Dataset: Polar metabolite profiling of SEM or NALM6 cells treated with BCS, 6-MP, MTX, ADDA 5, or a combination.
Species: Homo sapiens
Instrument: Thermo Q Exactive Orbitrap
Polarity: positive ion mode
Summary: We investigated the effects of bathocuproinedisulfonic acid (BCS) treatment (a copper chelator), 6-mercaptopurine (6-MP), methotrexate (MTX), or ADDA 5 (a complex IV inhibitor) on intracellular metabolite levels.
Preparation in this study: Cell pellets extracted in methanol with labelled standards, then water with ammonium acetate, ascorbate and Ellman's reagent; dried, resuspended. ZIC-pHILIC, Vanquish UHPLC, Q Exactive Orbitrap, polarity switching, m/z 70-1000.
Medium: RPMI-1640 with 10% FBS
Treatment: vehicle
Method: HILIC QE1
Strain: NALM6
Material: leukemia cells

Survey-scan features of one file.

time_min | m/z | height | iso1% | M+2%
3.37 | 144.065 | 4.5e5 | - | -
3.37 | 290.086 | 3.0e5 | - | -
3.37 | 257.094 | 2.5e5 | - | -
3.37 | 357.092 | 1.6e5 | - | -
3.37 | 135.055 | 1.5e5 | - | -
3.37 | 367.059 | 1.4e5 | - | -
3.37 | 278.120 | 1.4e5 | - | -
3.37 | 424.026 | 1.4e5 | - | -
3.40 | 202.107 | 3.4e5 | - | -
3.42 | 113.076 | 4.4e5 | - | -
3.42 | 87.092 | 2.3e5 | - | -
3.45 | 117.102 | 1.7e5 | - | -
3.45 | 113.103 | 1.4e5 | - | -
3.48 | 99.055 | 7.8e5 | - | -
3.48 | 156.076 | 7.3e5 | - | -
3.48 | 113.074 | 4.9e5 | - | -
3.48 | 99.068 | 2.9e5 | - | -
3.48 | 97.076 | 2.5e5 | - | -
3.48 | 100.039 | 2.0e5 | - | -
3.48 | 135.080 | 1.7e5 | - | -
3.48 | 415.172 | 1.5e5 | - | -
3.48 | 114.077 | 1.1e5 | - | -
3.50 | 114.068 | 5.0e5 | - | -
3.50 | 369.092 | 1.3e5 | - | -
3.50 | 196.108 | 1.1e5 | - | -
3.50 | 124.039 | 1.0e5 | - | -
3.53 | 841.949 | 4.7e5 | - | -
3.53 | 299.123 | 2.8e5 | - | -
3.53 | 150.112 | 1.1e5 | - | -
3.53 | 178.049 | 1.1e5 | - | -
3.56 | 131.034 | 6.8e5 | - | -
3.56 | 124.096 | 5.3e5 | - | -
3.56 | 332.331 | 4.8e5 | 26 | -
3.56 | 113.066 | 4.8e5 | - | -
3.56 | 218.138 | 4.4e5 | - | -
3.56 | 342.027 | 3.2e5 | - | -
3.56 | 109.076 | 3.0e5 | - | -
3.56 | 403.118 | 3.0e5 | - | -
3.56 | 362.157 | 2.5e5 | - | -
3.56 | 233.113 | 2.4e5 | - | -
3.56 | 420.956 | 2.2e5 | - | -
3.56 | 124.102 | 2.1e5 | - | -
3.56 | 216.100 | 1.8e5 | - | -
3.56 | 129.066 | 1.6e5 | - | -
3.56 | 266.113 | 1.6e5 | - | -
3.56 | 237.163 | 1.5e5 | - | -
3.56 | 769.590 | 1.4e5 | - | -
3.56 | 235.007 | 1.2e5 | - | -
3.56 | 89.996 | 1.1e5 | - | -
3.56 | 330.336 | 9.7e4 | - | -
3.58 | 252.107 | 1.1e5 | - | -
3.58 | 354.336 | 1.0e5 | - | -
3.61 | 324.017 | 2.9e5 | - | -
3.61 | 359.054 | 1.7e5 | - | -
3.61 | 131.085 | 1.2e5 | - | -
3.64 | 285.053 | 7.7e5 | - | -
3.64 | 270.096 | 3.5e5 | - | -
3.64 | 262.092 | 2.8e5 | - | -
3.64 | 540.037 | 2.7e5 | - | -
3.64 | 259.128 | 2.0e5 | - | -
3.64 | 817.932 | 1.9e5 | - | -
3.64 | 120.044 | 1.8e5 | - | -
3.64 | 251.102 | 1.7e5 | - | -
3.64 | 484.253 | 1.7e5 | - | -
3.64 | 113.023 | 1.5e5 | - | -
3.64 | 813.617 | 1.4e5 | - | -
3.64 | 328.175 | 1.2e5 | - | -
3.64 | 254.084 | 1.1e5 | - | -
3.64 | 200.164 | 1.0e5 | - | -
3.64 | 211.169 | 1.0e5 | - | -
3.66 | 124.123 | 5.0e5 | - | -
3.66 | 315.118 | 4.8e5 | - | -
3.66 | 76.039 | 2.4e5 | - | -
3.66 | 283.078 | 2.1e5 | - | -
3.66 | 101.034 | 1.9e5 | - | -
3.66 | 395.971 | 1.5e5 | - | -
3.66 | 521.196 | 1.4e5 | - | -
3.66 | 213.159 | 9.9e4 | - | -
3.69 | 140.034 | 3.4e5 | - | -
3.69 | 421.334 | 1.6e5 | - | -
3.69 | 449.031 | 1.1e5 | - | -
3.69 | 167.154 | 1.1e5 | - | -
3.69 | 664.456 | 1.0e5 | - | -
3.69 | 296.087 | 7.7e4 | - | -
3.72 | 154.050 | 4.2e5 | - | -
3.72 | 305.303 | 3.4e5 | - | -
3.72 | 414.034 | 1.8e5 | - | -
3.72 | 229.154 | 1.6e5 | - | -
3.72 | 200.001 | 1.2e5 | - | -
3.72 | 312.126 | 1.2e5 | - | -
3.72 | 199.144 | 1.1e5 | - | -
3.72 | 253.081 | 1.0e5 | - | -
3.72 | 286.139 | 1.0e5 | - | -
3.72 | 193.158 | 9.3e4 | - | -
3.74 | 184.071 | 6.3e5 | - | -
3.74 | 139.050 | 6.1e5 | - | -
3.74 | 241.154 | 5.1e5 | - | -
3.74 | 155.045 | 3.9e5 | - | -
3.74 | 290.123 | 2.0e5 | - | -
3.74 | 338.341 | 1.1e5 | - | -
3.74 | 403.005 | 1.0e5 | - | -
3.74 | 174.127 | 9.6e4 | - | -
3.77 | 287.123 | 3.5e5 | - | -
3.77 | 303.070 | 2.0e5 | - | -
3.77 | 401.985 | 1.2e5 | - | -
3.77 | 113.034 | 8.8e4 | - | -
3.80 | 167.045 | 1.3e5 | - | -
3.80 | 173.055 | 1.3e5 | - | -
3.82 | 86.060 | 2.7e5 | - | -
3.82 | 210.133 | 9.8e4 | - | -
3.85 | 136.067 | 1.1e5 | - | -
3.88 | 281.099 | 6.2e5 | - | -
3.88 | 137.059 | 5.2e5 | - | -
3.88 | 217.081 | 4.6e5 | - | -
3.88 | 199.071 | 3.4e5 | - | -
3.88 | 286.091 | 3.0e5 | - | -
3.88 | 200.103 | 1.6e5 | - | -
3.88 | 172.133 | 1.4e5 | - | -
3.88 | 182.092 | 1.3e5 | - | -
3.88 | 190.071 | 1.2e5 | - | -
3.88 | 345.129 | 1.2e5 | - | -
3.88 | 164.082 | 1.1e5 | - | -
3.88 | 97.076 | 9.8e4 | - | -
3.88 | 276.195 | 9.0e4 | - | -
3.88 | 252.097 | 8.9e4 | - | -
3.88 | 157.133 | 8.6e4 | - | -
3.90 | 455.032 | 3.5e5 | - | -
3.90 | 187.071 | 3.0e5 | - | -
3.90 | 377.984 | 2.5e5 | - | -
3.90 | 119.035 | 1.6e5 | - | -
3.93 | 146.081 | 2.5e5 | - | -
3.93 | 243.023 | 2.3e5 | - | -
3.93 | 323.087 | 1.1e5 | - | -
3.95 | 82.052 | 7.9e5 | - | -
3.95 | 111.066 | 7.3e5 | - | -
3.95 | 138.066 | 6.9e5 | - | -
3.95 | 112.050 | 6.8e5 | - | -
3.95 | 139.074 | 6.6e5 | - | -
3.95 | 99.074 | 6.3e5 | - | -
3.95 | 149.082 | 4.9e5 | - | -
3.95 | 146.117 | 3.0e5 | - | -
3.95 | 99.068 | 1.6e5 | - | -
3.95 | 197.103 | 1.4e5 | - | -
3.95 | 147.055 | 1.2e5 | - | -
3.95 | 146.044 | 1.1e5 | - | -
3.95 | 257.022 | 9.7e4 | - | -
3.95 | 433.330 | 8.7e4 | - | -
3.95 | 172.141 | 8.1e4 | - | -
3.95 | 151.050 | 8.0e4 | - | -
3.95 | 237.163 | 7.6e4 | - | -
3.98 | 241.081 | 2.8e5 | - | -
3.98 | 259.092 | 2.5e5 | - | -
3.98 | 181.990 | 1.7e5 | - | -
3.98 | 147.080 | 1.4e5 | - | -
3.98 | 334.113 | 1.1e5 | - | -
3.98 | 427.166 | 8.9e4 | - | -
3.98 | 387.103 | 7.8e4 | - | -
3.98 | 299.073 | 7.2e4 | - | -
3.98 | 213.159 | 7.2e4 | - | -
4.01 | 111.081 | 6.8e5 | - | -
4.01 | 118.065 | 2.9e5 | - | -
4.01 | 103.054 | 2.0e5 | - | -
4.01 | 149.059 | 1.4e5 | - | -
4.01 | 127.039 | 1.4e5 | - | -
4.01 | 205.090 | 1.4e5 | - | -
4.01 | 246.097 | 9.0e4 | - | -
4.01 | 770.601 | 8.6e4 | - | -
4.03 | 198.076 | 5.1e5 | - | -
4.03 | 158.090 | 1.3e5 | - | -
4.03 | 301.089 | 1.1e5 | - | -
4.03 | 123.446 | 9.2e4 | - | -
4.03 | 203.055 | 7.5e4 | - | -
4.03 | 123.100 | 7.2e4 | - | -
4.06 | 230.113 | 6.5e5 | - | -
4.06 | 128.101 | 6.3e5 | - | -
4.06 | 243.061 | 4.6e5 | - | -
4.06 | 162.055 | 2.8e5 | - | -
4.06 | 502.243 | 2.8e5 | - | -
4.06 | 612.999 | 2.5e5 | - | -
4.06 | 373.124 | 2.3e5 | - | -
4.06 | 87.091 | 2.0e5 | - | -
4.06 | 255.097 | 1.7e5 | - | -
4.06 | 813.975 | 1.7e5 | - | -
4.06 | 97.076 | 1.5e5 | - | -
4.06 | 338.341 | 1.5e5 | - | -
4.06 | 178.159 | 1.3e5 | - | -
4.06 | 413.968 | 1.2e5 | - | -
4.06 | 809.587 | 1.1e5 | - | -
4.06 | 521.196 | 1.1e5 | - | -
4.06 | 569.009 | 9.8e4 | - | -
4.06 | 206.102 | 9.6e4 | - | -
4.06 | 200.055 | 9.2e4 | - | -
4.09 | 165.066 | 5.0e5 | - | -
4.09 | 162.076 | 3.2e5 | - | -
4.09 | 152.107 | 1.8e5 | - | -
4.09 | 135.055 | 1.3e5 | - | -
4.09 | 200.001 | 1.2e5 | - | -
4.09 | 176.091 | 1.2e5 | - | -
4.09 | 290.240 | 1.1e5 | - | -
4.09 | 275.087 | 9.5e4 | - | -
4.11 | 253.116 | 1.0e5 | - | -
4.14 | 414.034 | 2.8e5 | - | -
4.14 | 225.069 | 1.9e5 | - | -
4.14 | 435.938 | 1.0e5 | - | -
4.14 | 538.194 | 9.4e4 | - | -
4.14 | 193.158 | 8.6e4 | - | -
4.14 | 139.086 | 7.6e4 | - | -
4.17 | 273.119 | 2.4e5 | - | -
4.17 | 227.183 | 1.1e5 | - | -
4.19 | 254.125 | 5.5e5 | - | -
4.19 | 291.118 | 4.2e5 | - | -
4.19 | 424.026 | 1.9e5 | - | -
4.19 | 431.093 | 1.2e5 | - | -
4.19 | 371.000 | 1.1e5 | - | -
4.19 | 442.037 | 1.0e5 | - | -
4.19 | 136.087 | 1.0e5 | - | -
4.19 | 110.071 | 9.7e4 | - | -
4.19 | 453.161 | 8.4e4 | - | -
4.19 | 113.107 | 8.3e4 | - | -
4.19 | 211.169 | 8.1e4 | - | -
4.22 | 166.050 | 3.1e5 | - | -
4.22 | 108.044 | 1.4e5 | - | -
4.22 | 332.097 | 1.1e5 | - | -
4.22 | 251.185 | 9.7e4 | - | -
4.22 | 198.149 | 7.6e4 | - | -
4.22 | 158.117 | 7.4e4 | - | -
4.25 | 74.060 | 5.5e5 | - | -
4.25 | 124.077 | 4.8e5 | - | -
4.25 | 395.971 | 4.5e5 | - | -
4.25 | 365.997 | 4.1e5 | - | -
4.25 | 362.973 | 3.5e5 | - | -
4.25 | 398.011 | 2.3e5 | - | -
4.25 | 581.009 | 1.4e5 | - | -
4.25 | 226.071 | 1.3e5 | - | -
4.25 | 181.060 | 1.1e5 | - | -
4.25 | 169.014 | 1.0e5 | - | -
4.25 | 196.006 | 1.0e5 | - | -
4.25 | 152.082 | 9.7e4 | - | -
4.25 | 147.091 | 8.9e4 | - | -
4.25 | 336.326 | 8.1e4 | - | -
4.25 | 565.999 | 8.0e4 | - | -
4.25 | 278.120 | 7.3e4 | - | -
4.25 | 91.723 | 7.3e4 | - | -
4.25 | 313.143 | 7.1e4 | - | -
4.25 | 172.141 | 5.4e4 | - | -
4.27 | 139.074 | 8.0e5 | - | -
4.27 | 163.098 | 6.7e5 | - | -
4.27 | 124.123 | 6.0e5 | - | -
4.27 | 227.048 | 4.2e5 | - | -
4.27 | 271.038 | 3.8e5 | - | -
4.27 | 242.031 | 3.5e5 | - | -
4.27 | 185.055 | 3.2e5 | - | -
4.27 | 149.064 | 2.2e5 | - | -
4.27 | 161.082 | 1.8e5 | - | -
4.27 | 107.060 | 1.6e5 | - | -
4.27 | 98.072 | 1.6e5 | - | -
4.27 | 184.080 | 1.5e5 | - | -
4.27 | 139.123 | 1.4e5 | - | -
4.27 | 282.054 | 1.4e5 | - | -
4.27 | 198.185 | 1.4e5 | - | -
4.27 | 239.148 | 1.2e5 | - | -
4.27 | 282.116 | 1.2e5 | - | -
4.27 | 164.143 | 1.1e5 | - | -
4.27 | 155.056 | 9.8e4 | - | -
4.27 | 150.102 | 8.8e4 | - | -
4.27 | 312.126 | 8.7e4 | - | -
4.30 | 241.064 | 4.6e5 | - | -
4.30 | 244.081 | 2.9e5 | - | -
4.30 | 124.063 | 2.3e5 | - | -
4.30 | 367.059 | 1.9e5 | - | -
4.30 | 270.315 | 1.4e5 | - | -
4.30 | 274.091 | 1.3e5 | - | -
4.30 | 304.051 | 1.2e5 | - | -
4.30 | 354.336 | 7.7e4 | - | -
4.30 | 158.081 | 6.9e4 | - | -
4.30 | 747.572 | 6.4e4 | - | -
4.33 | 351.010 | 3.7e5 | - | -
4.33 | 294.054 | 1.5e5 | - | -
4.33 | 335.106 | 1.5e5 | - | -
4.35 | 124.096 | 3.6e5 | - | -
4.35 | 309.065 | 1.5e5 | - | -
4.35 | 237.163 | 1.3e5 | - | -
4.35 | 202.094 | 8.8e4 | - | -
4.35 | 256.081 | 8.3e4 | - | -
4.35 | 185.087 | 6.4e4 | - | -
4.38 | 378.075 | 1.3e5 | - | -
4.38 | 417.996 | 1.1e5 | - | -
4.41 | 158.045 | 3.0e5 | - | -
4.41 | 123.100 | 6.9e4 | - | -
4.46 | 150.055 | 5.9e5 | - | -
4.46 | 330.081 | 1.8e5 | - | -
4.46 | 304.102 | 1.1e5 | - | -
4.46 | 420.318 | 1.1e5 | - | -
4.46 | 168.061 | 9.5e4 | - | -
4.46 | 134.106 | 8.7e4 | - | -
4.46 | 418.007 | 8.5e4 | - | -
4.46 | 132.065 | 7.4e4 | - | -
4.48 | 140.082 | 7.4e5 | - | -
4.48 | 367.005 | 5.8e5 | - | -
4.48 | 139.074 | 5.6e5 | - | -
4.48 | 184.006 | 3.9e5 | - | -
4.48 | 382.999 | 3.6e5 | - | -
4.48 | 204.123 | 3.3e5 | - | -
4.48 | 406.015 | 2.8e5 | - | -
4.48 | 122.060 | 2.8e5 | - | -
4.48 | 413.021 | 2.6e5 | - | -
4.48 | 98.047 | 2.2e5 | - | -
4.48 | 352.017 | 1.8e5 | - | -
4.48 | 335.015 | 1.7e5 | - | -
4.48 | 182.045 | 1.7e5 | - | -
4.48 | 346.979 | 1.7e5 | - | -
4.48 | 150.026 | 1.6e5 | - | -
4.48 | 153.042 | 1.6e5 | - | -
4.48 | 202.017 | 1.3e5 | - | -
4.48 | 206.102 | 1.2e5 | - | -
4.48 | 99.068 | 1.2e5 | - | -
4.48 | 429.016 | 1.1e5 | - | -
4.48 | 156.011 | 1.1e5 | - | -
4.48 | 348.994 | 1.0e5 | - | -
4.48 | 91.724 | 9.7e4 | - | -
4.48 | 175.071 | 9.7e4 | - | -
4.48 | 297.108 | 9.6e4 | - | -
4.48 | 274.103 | 8.5e4 | - | -
4.48 | 174.089 | 8.1e4 | - | -
4.48 | 328.175 | 7.5e4 | - | -
4.51 | 286.139 | 1.9e5 | - | -
4.51 | 209.092 | 1.0e5 | - | -
4.54 | 148.087 | 1.5e5 | - | -
4.54 | 156.085 | 1.1e5 | - | -
4.54 | 103.039 | 9.8e4 | - | -
4.54 | 202.180 | 6.7e4 | - | -
4.56 | 137.071 | 4.2e5 | - | -
4.56 | 365.997 | 4.2e5 | - | -
4.56 | 452.021 | 1.6e5 | - | -
4.56 | 160.060 | 1.3e5 | - | -
4.56 | 173.084 | 1.2e5 | - | -
4.56 | 132.096 | 1.1e5 | - | -
4.56 | 173.038 | 8.1e4 | - | -
4.56 | 151.050 | 7.8e4 | - | -
4.62 | 413.983 | 2.8e5 | - | -
4.62 | 284.098 | 1.3e5 | - | -
4.62 | 380.964 | 1.2e5 | - | -
4.62 | 301.089 | 1.1e5 | - | -
4.62 | 356.168 | 1.0e5 | - | -
4.62 | 172.141 | 1.0e5 | - | -
4.62 | 166.071 | 9.7e4 | - | -
4.62 | 433.330 | 7.0e4 | - | -
4.62 | 84.064 | 6.7e4 | - | -
4.64 | 89.997 | 2.6e5 | - | -
4.64 | 89.995 | 2.0e5 | - | -
4.64 | 491.983 | 1.9e5 | - | -
4.64 | 528.073 | 1.7e5 | - | -
4.64 | 130.069 | 1.6e5 | - | -
4.64 | 421.334 | 1.2e5 | - | -
4.64 | 442.036 | 9.6e4 | - | -
4.64 | 704.577 | 8.1e4 | - | -
4.64 | 191.027 | 7.5e4 | - | -
4.64 | 213.159 | 7.1e4 | - | -
4.64 | 103.500 | 7.0e4 | - | -
4.70 | 187.180 | 3.3e5 | - | -
4.70 | 206.066 | 2.2e5 | - | -
4.70 | 414.029 | 1.8e5 | - | -
4.70 | 227.183 | 1.0e5 | - | -
4.70 | 417.996 | 7.2e4 | - | -
4.72 | 124.094 | 4.8e5 | - | -
4.72 | 266.088 | 4.8e5 | - | -
4.72 | 395.995 | 4.6e5 | 23 | -
4.75 | 413.977 | 3.8e5 | - | -
4.75 | 380.984 | 3.0e5 | - | -
4.75 | 396.978 | 1.2e5 | - | -
4.75 | 132.096 | 1.1e5 | - | -
4.75 | 249.108 | 1.0e5 | - | -
4.75 | 147.091 | 8.1e4 | - | -
4.75 | 413.960 | 7.4e4 | - | -
4.78 | 379.976 | 4.9e5 | - | -
4.78 | 138.115 | 4.0e5 | - | -
4.78 | 610.983 | 1.6e5 | - | -
4.80 | 146.980 | 3.2e5 | - | -
4.83 | 124.049 | 4.3e5 | - | -
4.83 | 124.124 | 4.1e5 | - | -
4.83 | 188.055 | 3.4e5 | - | -
4.83 | 124.097 | 3.2e5 | - | -
4.83 | 276.071 | 2.1e5 | - | -
4.83 | 91.107 | 1.1e5 | - | -
4.83 | 345.129 | 6.7e4 | - | -
4.86 | 398.976 | 6.8e5 | - | -
4.86 | 127.050 | 3.4e5 | - | -
4.86 | 348.064 | 2.9e5 | - | -
4.86 | 522.080 | 2.0e5 | - | -
4.86 | 332.097 | 1.8e5 | - | -
4.86 | 272.075 | 1.6e5 | - | -
4.86 | 238.082 | 1.2e5 | - | -
4.86 | 251.102 | 1.1e5 | - | -
4.88 | 358.124 | 6.5e5 | - | -
4.88 | 246.060 | 5.6e5 | - | -
4.88 | 345.086 | 4.8e5 | - | -
4.88 | 521.097 | 4.1e5 | - | -
4.88 | 431.093 | 3.8e5 | - | -
4.88 | 341.097 | 3.8e5 | - | -
4.88 | 272.087 | 3.5e5 | - | -
